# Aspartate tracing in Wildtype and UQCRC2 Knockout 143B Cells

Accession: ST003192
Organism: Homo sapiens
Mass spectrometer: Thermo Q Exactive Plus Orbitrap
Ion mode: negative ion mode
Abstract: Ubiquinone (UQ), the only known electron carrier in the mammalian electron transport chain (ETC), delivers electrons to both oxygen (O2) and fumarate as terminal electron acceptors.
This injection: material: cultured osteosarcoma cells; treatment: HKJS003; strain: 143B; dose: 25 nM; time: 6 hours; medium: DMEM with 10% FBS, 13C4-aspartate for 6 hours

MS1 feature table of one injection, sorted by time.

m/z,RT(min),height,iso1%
74.023,2.88,1.5e5,-
192.049,2.88,4.4e4,-
108.020,2.88,4.2e4,-
165.091,2.88,2.9e4,-
146.045,2.88,2.3e4,-
157.115,2.92,7.4e4,-
114.935,2.92,4.8e4,-
98.948,2.92,3.9e4,-
91.039,2.92,2.6e4,-
673.617,2.92,2.6e4,-
197.081,2.92,2.5e4,-
105.044,2.92,2.4e4,-
188.092,2.97,9.1e4,-
148.042,2.97,5.1e4,-
91.029,2.97,5.0e4,-
157.186,2.97,2.4e4,-
79.956,3.00,2.8e4,-
188.100,3.00,2.4e4,-
108.020,3.02,5.3e4,-
215.128,3.02,4.2e4,-
133.086,3.02,3.4e4,-
125.899,3.02,2.9e4,-
139.039,3.02,2.4e4,-
102.063,3.02,2.3e4,-
122.043,3.02,2.3e4,-
149.059,3.04,3.4e4,-
178.050,3.04,3.2e4,-
142.094,3.04,2.8e4,-
125.034,3.07,3.2e4,-
84.989,3.07,3.1e4,-
208.097,3.07,2.6e4,-
138.055,3.07,2.5e4,-
81.044,3.07,2.4e4,-
149.008,3.07,2.3e4,-
90.008,3.09,1.9e5,-
82.040,3.09,3.2e4,-
107.043,3.09,2.8e4,-
93.030,3.09,2.8e4,-
136.050,3.09,2.6e4,-
163.075,3.09,2.4e4,-
